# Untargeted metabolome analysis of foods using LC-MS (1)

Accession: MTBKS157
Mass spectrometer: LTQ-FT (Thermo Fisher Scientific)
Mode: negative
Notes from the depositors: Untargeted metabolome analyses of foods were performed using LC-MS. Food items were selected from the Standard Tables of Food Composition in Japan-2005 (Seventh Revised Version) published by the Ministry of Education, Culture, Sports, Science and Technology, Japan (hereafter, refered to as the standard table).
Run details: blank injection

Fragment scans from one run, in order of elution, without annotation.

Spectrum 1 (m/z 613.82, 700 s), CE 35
| m/z | rel. int. |
|---|---|
| 559.44 | 100 |
| 567.82 | 32 |
| 595.74 | 24 |
| 539.90 | 17 |
| 542.22 | 15 |
| 567.18 | 14 |
| 468.17 | 14 |
| 598.98 | 10 |
| 523.70 | 6 |

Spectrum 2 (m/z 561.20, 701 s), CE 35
| m/z | rel. int. |
|---|---|
| 542.87 | 100 |
| 543.84 | 68 |
| 515.96 | 52 |
| 508.09 | 44 |
| 528.56 | 37 |
| 498.56 | 37 |
| 537.84 | 29 |
| 529.37 | 26 |
| 473.91 | 21 |
| 517.52 | 20 |
| 508.72 | 19 |
| 518.61 | 8 |

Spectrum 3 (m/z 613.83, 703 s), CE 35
| m/z | rel. int. |
|---|---|
| 567.77 | 100 |
| 596.10 | 69 |
| 568.91 | 51 |
| 604.34 | 31 |
| 584.86 | 20 |
| 595.08 | 18 |
| 613.58 | 15 |
| 534.34 | 14 |
| 569.75 | 13 |
| 579.16 | 13 |
| 590.39 | 11 |
| 467.79 | 9 |
| 549.57 | 7 |
| 495.23 | 7 |
| 375.08 | 6 |
| 605.24 | 6 |

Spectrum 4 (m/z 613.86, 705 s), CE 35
| m/z | rel. int. |
|---|---|
| 604.29 | 100 |
| 605.39 | 61 |
| 433.80 | 57 |
| 356.89 | 56 |
| 569.83 | 30 |
| 613.53 | 25 |
| 568.64 | 25 |
| 524.04 | 20 |

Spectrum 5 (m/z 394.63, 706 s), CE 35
| m/z | rel. int. |
|---|---|
| 376.85 | 100 |
| 335.12 | 88 |
| 358.79 | 69 |
| 375.87 | 65 |
| 385.85 | 55 |
| 372.07 | 41 |
| 329.28 | 40 |
| 306.78 | 36 |
| 315.34 | 29 |
| 378.06 | 26 |
| 323.59 | 26 |
| 350.92 | 26 |
| 299.06 | 24 |
| 159.29 | 19 |
| 286.88 | 19 |
| 349.82 | 11 |

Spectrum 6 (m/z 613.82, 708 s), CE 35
| m/z | rel. int. |
|---|---|
| 590.44 | 100 |
| 605.29 | 65 |
| 554.46 | 55 |
| 567.91 | 39 |
| 571.50 | 31 |
| 263.65 | 20 |
| 595.56 | 20 |
| 584.69 | 20 |
| 594.80 | 14 |
| 540.82 | 9 |
| 433.95 | 7 |
| 549.75 | 6 |

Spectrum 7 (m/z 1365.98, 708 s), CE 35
| m/z | rel. int. |
|---|---|
| 1205.88 | 100 |

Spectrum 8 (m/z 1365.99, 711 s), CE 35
| m/z | rel. int. |
|---|---|
| 1323.15 | 100 |

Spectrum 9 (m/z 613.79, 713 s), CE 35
| m/z | rel. int. |
|---|---|
| 595.92 | 100 |
| 614.06 | 77 |
| 568.04 | 54 |
| 577.78 | 51 |
| 590.34 | 50 |
| 605.68 | 47 |
| 498.82 | 42 |
| 546.86 | 41 |
| 543.84 | 30 |
| 569.85 | 22 |
| 541.97 | 15 |
| 539.81 | 14 |
| 533.77 | 12 |
| 592.40 | 10 |
| 604.98 | 9 |
| 590.97 | 8 |
| 573.66 | 6 |

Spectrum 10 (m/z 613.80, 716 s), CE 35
| m/z | rel. int. |
|---|---|
| 595.76 | 100 |
| 477.90 | 51 |
| 604.94 | 19 |
| 567.56 | 16 |
| 565.16 | 14 |

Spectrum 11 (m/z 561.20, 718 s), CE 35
| m/z | rel. int. |
|---|---|
| 538.08 | 100 |
| 542.74 | 94 |
| 514.66 | 76 |
| 515.90 | 76 |
| 531.96 | 29 |
| 516.85 | 27 |
| 543.92 | 17 |
| 433.80 | 17 |
| 486.89 | 15 |
| 510.49 | 10 |

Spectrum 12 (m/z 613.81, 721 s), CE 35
| m/z | rel. int. |
|---|---|
| 605.45 | 100 |
| 595.80 | 64 |
| 614.14 | 42 |
| 586.36 | 26 |
| 570.74 | 11 |
| 567.72 | 9 |

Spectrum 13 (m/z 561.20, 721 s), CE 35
| m/z | rel. int. |
|---|---|
| 514.96 | 100 |
| 542.81 | 52 |
| 538.84 | 38 |
| 515.59 | 34 |
| 532.77 | 28 |
| 545.19 | 23 |
| 530.84 | 20 |
| 547.05 | 20 |
| 483.01 | 15 |
| 543.87 | 14 |
| 517.47 | 13 |
| 533.92 | 13 |
| 497.07 | 12 |
| 499.63 | 11 |
| 471.30 | 10 |
| 498.83 | 9 |
| 493.89 | 8 |
| 442.01 | 6 |
| 560.86 | 6 |
| 552.23 | 6 |

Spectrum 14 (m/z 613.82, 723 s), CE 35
| m/z | rel. int. |
|---|---|
| 568.65 | 100 |
| 591.10 | 60 |
| 567.77 | 57 |
| 460.94 | 42 |
| 596.67 | 22 |
| 517.29 | 20 |
| 345.19 | 19 |
| 595.45 | 16 |
| 552.69 | 14 |
| 557.76 | 14 |
| 585.70 | 11 |

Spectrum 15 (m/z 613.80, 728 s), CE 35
| m/z | rel. int. |
|---|---|
| 590.56 | 100 |
| 527.98 | 61 |
| 604.63 | 52 |
| 595.07 | 51 |
| 605.25 | 36 |
| 525.69 | 28 |
| 567.98 | 20 |
| 551.01 | 14 |
| 578.41 | 13 |
| 596.15 | 12 |
| 545.88 | 10 |
| 569.75 | 6 |
| 511.84 | 5 |

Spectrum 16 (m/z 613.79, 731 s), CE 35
| m/z | rel. int. |
|---|---|
| 567.88 | 100 |
| 595.96 | 59 |
| 554.68 | 53 |
| 589.95 | 39 |
| 526.09 | 27 |
| 549.60 | 26 |
| 538.88 | 24 |
| 565.88 | 19 |
| 568.96 | 14 |
| 529.91 | 12 |
| 469.95 | 12 |
| 512.00 | 10 |
| 550.85 | 9 |
| 465.91 | 7 |

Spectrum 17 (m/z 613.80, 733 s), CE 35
| m/z | rel. int. |
|---|---|
| 590.32 | 100 |
| 595.56 | 72 |
| 605.17 | 42 |
| 567.82 | 37 |
| 581.99 | 24 |
| 329.35 | 19 |
| 569.58 | 6 |

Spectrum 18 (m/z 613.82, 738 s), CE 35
| m/z | rel. int. |
|---|---|
| 559.93 | 100 |
| 571.15 | 92 |
| 591.13 | 61 |
| 581.90 | 58 |
| 569.02 | 52 |
| 567.81 | 33 |
| 582.93 | 31 |
| 585.92 | 22 |
| 546.08 | 21 |
| 595.42 | 14 |
| 573.30 | 14 |

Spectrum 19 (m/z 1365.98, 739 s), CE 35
| m/z | rel. int. |
|---|---|
| 1206.17 | 100 |

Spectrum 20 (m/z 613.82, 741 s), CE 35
| m/z | rel. int. |
|---|---|
| 595.65 | 100 |
| 567.62 | 60 |
| 591.85 | 50 |
| 555.82 | 49 |
| 511.22 | 33 |
| 590.88 | 15 |
| 569.52 | 15 |
| 551.93 | 12 |
| 599.87 | 10 |
| 613.70 | 9 |
| 583.28 | 9 |
| 589.94 | 6 |

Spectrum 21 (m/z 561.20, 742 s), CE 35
| m/z | rel. int. |
|---|---|
| 542.85 | 100 |
| 551.86 | 45 |
| 553.05 | 43 |
| 517.01 | 25 |
| 498.78 | 23 |
| 507.57 | 23 |
| 546.90 | 19 |
| 526.47 | 10 |
| 522.31 | 7 |
| 493.12 | 6 |
| 486.94 | 5 |

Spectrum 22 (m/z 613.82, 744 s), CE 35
| m/z | rel. int. |
|---|---|
| 595.83 | 100 |
| 590.63 | 72 |
| 433.12 | 51 |
| 485.99 | 43 |
| 604.39 | 40 |
| 605.26 | 20 |
| 577.63 | 19 |
| 591.48 | 15 |
| 558.01 | 14 |
| 556.07 | 14 |
| 524.15 | 9 |

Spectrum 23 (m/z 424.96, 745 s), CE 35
| m/z | rel. int. |
|---|---|
| 406.92 | 100 |
| 357.01 | 43 |
| 416.40 | 32 |
| 326.75 | 30 |
| 409.72 | 21 |
| 351.87 | 20 |
| 401.86 | 14 |
| 381.06 | 13 |
| 397.44 | 9 |
| 352.64 | 9 |
| 378.87 | 7 |
| 388.93 | 7 |
| 396.61 | 7 |
| 177.90 | 4 |
| 382.09 | 4 |

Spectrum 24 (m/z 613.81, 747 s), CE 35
| m/z | rel. int. |
|---|---|
| 560.44 | 100 |
| 590.87 | 88 |
| 596.29 | 86 |
| 529.45 | 77 |
| 567.77 | 68 |
| 523.95 | 49 |
| 558.97 | 48 |
| 567.12 | 40 |
| 570.06 | 30 |
| 546.12 | 23 |
| 606.17 | 21 |
| 570.69 | 19 |

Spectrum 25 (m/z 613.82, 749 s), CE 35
| m/z | rel. int. |
|---|---|
| 525.78 | 100 |
| 414.29 | 53 |
| 568.02 | 52 |
| 604.88 | 48 |
| 590.83 | 42 |
| 595.88 | 36 |
| 560.68 | 35 |
| 561.80 | 27 |
| 524.07 | 23 |
| 551.48 | 23 |
| 503.06 | 15 |
| 580.93 | 14 |
| 541.07 | 13 |

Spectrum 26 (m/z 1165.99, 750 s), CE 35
| m/z | rel. int. |
|---|---|
| 1005.99 | 100 |
| 905.91 | 7 |
| 1166.19 | 4 |

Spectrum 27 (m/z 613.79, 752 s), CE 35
| m/z | rel. int. |
|---|---|
| 590.88 | 100 |
| 582.22 | 80 |
| 539.95 | 64 |
| 571.81 | 58 |
| 597.73 | 41 |
| 548.76 | 41 |
| 568.04 | 35 |
| 596.12 | 33 |
| 600.28 | 28 |
| 604.51 | 28 |
| 525.65 | 25 |
| 595.40 | 21 |
| 495.07 | 18 |
| 569.89 | 15 |

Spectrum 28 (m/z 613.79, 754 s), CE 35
| m/z | rel. int. |
|---|---|
| 595.63 | 100 |
| 568.12 | 46 |
| 566.90 | 35 |
| 605.25 | 29 |
| 575.97 | 27 |
| 561.23 | 19 |
| 598.45 | 17 |
| 599.49 | 11 |
| 571.91 | 11 |
| 596.61 | 10 |
| 553.54 | 8 |
| 563.38 | 7 |
| 585.74 | 6 |
| 569.61 | 4 |

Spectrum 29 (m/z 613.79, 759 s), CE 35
| m/z | rel. int. |
|---|---|
| 570.41 | 100 |
| 567.88 | 74 |
| 604.34 | 72 |
| 359.92 | 50 |
| 590.62 | 41 |
| 573.63 | 26 |
| 595.88 | 23 |
| 557.75 | 18 |
| 599.27 | 17 |
| 542.11 | 10 |
| 591.87 | 10 |
| 541.39 | 9 |
| 552.05 | 7 |
| 468.12 | 7 |
| 576.78 | 6 |

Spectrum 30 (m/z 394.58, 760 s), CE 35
| m/z | rel. int. |
|---|---|
| 351.14 | 100 |
| 376.79 | 73 |
| 350.24 | 60 |
| 326.97 | 59 |
| 298.04 | 53 |
| 379.95 | 50 |
| 293.81 | 42 |
| 320.00 | 25 |
| 352.30 | 16 |
| 336.09 | 16 |

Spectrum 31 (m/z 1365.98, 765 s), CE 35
| m/z | rel. int. |
|---|---|
| 1205.69 | 100 |

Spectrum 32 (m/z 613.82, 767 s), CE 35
| m/z | rel. int. |
|---|---|
| 596.19 | 100 |

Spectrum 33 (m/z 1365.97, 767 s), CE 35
| m/z | rel. int. |
|---|---|
| 1206.00 | 100 |

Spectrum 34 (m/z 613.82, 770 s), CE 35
| m/z | rel. int. |
|---|---|
| 595.84 | 100 |
| 567.68 | 84 |
| 552.46 | 54 |
| 523.95 | 53 |
| 523.00 | 28 |
| 546.76 | 24 |
| 342.92 | 19 |
| 597.02 | 19 |
| 590.45 | 12 |
| 525.98 | 11 |
| 613.73 | 8 |
| 479.88 | 6 |

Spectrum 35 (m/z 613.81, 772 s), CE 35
| m/z | rel. int. |
|---|---|
| 595.97 | 100 |
| 582.43 | 37 |
| 605.11 | 37 |
| 567.85 | 34 |
| 571.26 | 29 |
| 569.07 | 26 |
| 581.64 | 21 |
| 508.01 | 20 |
| 415.90 | 19 |
| 543.02 | 18 |
| 588.24 | 13 |
| 546.07 | 12 |

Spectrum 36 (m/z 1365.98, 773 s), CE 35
| m/z | rel. int. |
|---|---|
| 1091.87 | 100 |
| 1074.06 | 87 |

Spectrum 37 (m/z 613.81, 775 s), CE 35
| m/z | rel. int. |
|---|---|
| 567.80 | 100 |
| 494.98 | 60 |
| 590.27 | 58 |
| 559.75 | 52 |
| 596.04 | 49 |
| 466.95 | 40 |
| 594.49 | 40 |
| 581.84 | 36 |
| 598.59 | 20 |
| 590.97 | 19 |
| 539.74 | 18 |
| 597.03 | 18 |
| 545.80 | 18 |
| 583.85 | 17 |
| 467.99 | 13 |

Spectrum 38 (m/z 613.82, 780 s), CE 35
| m/z | rel. int. |
|---|---|
| 567.85 | 100 |
| 595.94 | 63 |
| 590.53 | 36 |
| 591.26 | 35 |
| 569.00 | 18 |
| 581.90 | 14 |
| 613.63 | 14 |
| 574.26 | 13 |
| 544.73 | 8 |
| 523.71 | 7 |
| 582.91 | 7 |
| 581.10 | 6 |

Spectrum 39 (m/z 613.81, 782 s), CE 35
| m/z | rel. int. |
|---|---|
| 591.92 | 100 |
| 567.68 | 81 |
| 573.02 | 44 |
| 595.34 | 39 |
| 552.71 | 34 |
| 590.28 | 30 |
| 523.87 | 26 |
| 604.34 | 14 |
| 594.65 | 13 |
| 596.02 | 13 |
| 598.58 | 10 |
| 551.79 | 9 |

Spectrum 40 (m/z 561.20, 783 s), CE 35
| m/z | rel. int. |
|---|---|
| 542.82 | 100 |
| 543.92 | 95 |
| 537.73 | 52 |
| 514.92 | 50 |
| 515.82 | 46 |
| 470.81 | 36 |
| 497.03 | 35 |
| 541.84 | 30 |
| 454.79 | 24 |
| 488.02 | 21 |
| 440.87 | 19 |
| 426.82 | 18 |
| 517.84 | 16 |
